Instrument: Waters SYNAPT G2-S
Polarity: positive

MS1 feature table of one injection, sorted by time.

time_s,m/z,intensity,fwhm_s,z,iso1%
507,757.3863,2.8e3,16,-,-
507,783.3746,2.6e3,42,-,-
507,708.3700,2.5e3,37,-,-
507,765.3701,2.4e3,30,-,-
507,788.3752,2.4e3,35,-,-
507,817.4044,2.0e3,44,-,-
507,758.3611,1.8e3,35,-,-
511,727.9779,6.4e3,16,-,-
511,728.3721,4.5e3,33,-,-
511,654.3217,4.1e3,56,-,-
511,767.3534,3.0e3,30,-,-
511,761.3662,2.4e3,21,-,-
511,680.3174,2.3e3,33,-,-
511,770.3558,2.1e3,76,-,-
511,827.5402,2.0e3,30,-,-
516,821.3954,5.0e3,37,-,-
516,784.3900,4.9e3,17,1,70
516,624.3100,4.0e3,30,-,-
516,832.4055,3.9e3,39,-,-
516,827.3430,3.7e3,30,-,-
516,821.3613,3.1e3,16,-,-
516,632.3187,3.0e3,55,-,-
516,137.9875,2.1e3,93,-,-
516,755.3725,2.1e3,55,-,-
520,687.3409,7.4e3,22,-,-
520,794.3848,4.8e3,60,-,-
520,784.3741,3.5e3,68,-,-
520,612.3126,3.0e3,44,-,-
520,793.3852,2.8e3,42,-,-
520,796.3759,2.5e3,39,-,-
520,672.3107,2.4e3,56,-,-
520,787.3571,2.2e3,60,-,-
520,752.3412,2.0e3,37,-,-
520,827.7334,2.0e3,42,-,-
520,195.9117,1.8e3,82,-,-
520,583.3030,1.6e3,21,-,-
525,759.3905,6.1e3,26,1,39
525,849.3962,4.3e3,33,-,-
525,740.3614,3.4e3,56,-,-
525,794.3618,3.1e3,30,-,-
525,774.3811,3.1e3,42,-,-
525,724.3554,3.1e3,42,-,-
525,613.3139,3.0e3,26,-,-
525,673.3193,2.4e3,26,-,-
525,660.3293,2.4e3,30,-,-
525,662.3431,2.4e3,30,-,-
525,668.3203,2.2e3,30,-,-
525,716.3521,2.1e3,39,-,-
525,679.3155,2.1e3,47,-,-
525,280.0955,2.0e3,93,-,-
528,826.4110,5.2e3,60,-,-
528,686.3410,3.7e3,30,-,-
528,229.1408,3.2e3,21,-,-
528,826.7416,2.5e3,26,-,-
528,804.3813,2.3e3,30,-,-
528,413.2646,1.7e3,68,-,-
528,750.4132,1.6e3,39,-,-
528,631.8082,1.5e3,39,-,-
533,720.3519,4.3e3,65,-,-
533,842.3891,3.5e3,56,-,-
533,722.0197,3.1e3,39,-,-
533,664.3380,3.1e3,63,-,-
533,772.3829,2.7e3,51,-,-
533,743.3651,2.6e3,30,-,-
533,759.0397,2.5e3,25,3,94
533,723.3706,2.2e3,30,-,-
533,614.3206,2.2e3,30,-,-
533,828.3916,2.1e3,39,-,-
533,726.8321,1.9e3,25,-,-
537,638.7255,9.9e3,21,-,-
537,638.9260,8.8e3,16,-,-
537,532.4384,8.4e3,16,3,56
537,532.2730,7.8e3,21,3,79
537,639.1267,7.3e3,16,-,-
537,638.5241,5.9e3,16,-,-
537,807.4260,4.2e3,30,-,-
537,638.3189,3.4e3,37,-,-
537,762.3630,3.3e3,68,-,-
537,627.3136,3.2e3,30,-,-
537,710.3526,3.1e3,42,-,-
537,639.3178,2.8e3,17,-,-
537,803.8968,2.2e3,33,-,-
537,800.3716,2.1e3,39,-,-
537,301.0740,2.0e3,86,-,-
537,622.3335,1.8e3,39,-,-
541,773.3838,3.7e3,25,-,-
541,783.3899,2.9e3,46,-,-
541,649.3279,2.4e3,26,-,-
541,839.3973,2.4e3,56,-,-
541,781.3879,2.3e3,39,-,-
541,685.3536,2.1e3,55,-,-
541,846.3792,1.7e3,30,-,-
546,279.0924,9.0e3,515,-,-
546,686.3879,5.7e3,17,2,75
546,709.3693,2.7e3,21,-,-
546,701.3546,2.5e3,25,-,-
546,581.3072,2.4e3,60,-,-
546,838.3991,2.4e3,65,-,-
549,816.3997,3.3e3,39,-,-
549,700.3498,2.7e3,52,-,-
549,722.3794,2.4e3,25,-,-
549,650.3240,2.1e3,25,-,-
549,191.9394,1.7e3,39,-,-
554,804.4066,4.7e3,46,-,-
554,765.3827,4.6e3,21,-,-
554,756.3542,3.2e3,39,-,-
554,690.3579,2.5e3,89,-,-
554,689.3279,2.4e3,65,-,-
558,753.3710,7.7e3,30,-,-
558,774.3475,6.3e3,21,-,-
558,749.3837,3.8e3,25,-,-
558,174.0125,2.0e3,60,-,-
563,752.3645,6.7e3,21,-,-
563,761.3447,6.6e3,25,-,-
563,113.9638,5.3e3,369,-,-
563,763.3532,3.8e3,30,-,-
563,154.9826,2.8e3,72,-,-
563,810.4154,2.2e3,34,-,-
567,297.0575,4.5e3,86,-,-
567,815.3975,4.3e3,42,-,-
576,788.3905,5.8e3,16,-,-
584,793.6425,8.8e3,27,-,-
584,807.3962,8.5e3,27,-,-
584,845.3059,7.3e3,45,-,-
588,835.9375,9.4e3,74,-,-
588,726.3590,9.1e3,27,-,-
588,834.4123,8.8e3,54,-,-
588,841.7522,6.7e3,22,-,-
588,731.8684,6.4e3,27,-,-
588,835.8902,6.2e3,18,-,-
588,823.3994,6.1e3,31,-,-
594,767.3765,9.3e3,49,-,-
594,824.3939,8.4e3,44,-,-
601,764.3704,9.5e3,40,-,-
601,815.8692,8.1e3,27,-,-
607,826.4104,9.1e3,27,-,-
610,802.7186,9.5e3,31,-,-
610,843.6993,6.3e3,31,-,-
619,827.0538,9.4e3,17,-,-
619,848.4169,8.0e3,74,-,-
619,792.5913,6.9e3,47,-,-
619,791.9233,6.7e3,36,-,-
619,827.8318,4.4e3,61,-,-
632,849.2473,6.6e3,25,-,-
632,840.4412,5.4e3,56,-,-
632,817.5638,5.2e3,30,-,-
637,687.3281,9.6e3,22,-,-
637,848.2844,4.9e3,38,-,-
637,781.2961,4.7e3,53,-,-
637,814.2664,4.4e3,22,-,-
637,835.8837,3.9e3,23,-,-
637,821.0214,3.6e3,30,-,-
641,822.9266,9.3e3,22,-,-
641,820.0468,8.2e3,36,-,-
641,819.9247,6.3e3,30,-,-
641,844.4436,5.5e3,27,-,-
641,814.1853,5.0e3,27,-,-
641,824.3713,4.2e3,38,-,-
641,848.3157,3.8e3,48,-,-
641,828.1466,3.2e3,22,-,-
646,763.3964,5.6e3,39,-,-
646,840.4975,5.3e3,61,-,-
646,848.7582,5.2e3,38,-,-
646,835.4110,5.0e3,35,-,-
646,831.2479,4.9e3,18,-,-
646,833.8648,4.2e3,22,-,-
646,832.1485,4.0e3,34,-,-
646,829.5784,3.9e3,30,-,-
646,832.4099,3.9e3,48,-,-
646,846.4830,3.9e3,61,-,-
646,808.8349,3.3e3,39,-,-
659,814.4767,5.6e3,57,-,-
659,832.1031,4.2e3,56,-,-
659,849.3610,4.2e3,25,-,-
659,846.3427,4.1e3,52,-,-
659,827.0083,4.0e3,34,-,-
663,673.2255,7.3e3,39,-,-
663,839.4029,4.2e3,39,-,-
663,838.6663,3.8e3,35,-,-
663,827.7457,3.8e3,30,-,-
663,845.6674,3.6e3,27,-,-
663,807.6855,3.6e3,35,-,-
668,813.4779,4.1e3,68,-,-
668,846.1557,3.3e3,52,-,-
671,393.3124,8.1e3,43,-,-
671,487.3014,7.2e3,39,-,-
671,391.2964,6.7e3,13,-,-
671,814.5399,5.6e3,48,-,-
671,423.2865,5.5e3,21,-,-
671,848.4382,5.1e3,61,-,-
671,836.4049,4.7e3,47,-,-
671,826.8382,4.5e3,26,-,-
671,846.4545,4.0e3,57,-,-
671,840.8303,3.8e3,30,-,-
671,821.4138,3.5e3,21,-,-
671,813.4049,3.3e3,34,-,-
671,844.4549,3.2e3,34,-,-
671,847.9050,3.2e3,30,3,112
676,814.2765,4.9e3,48,3,74
676,763.5713,4.5e3,39,-,-
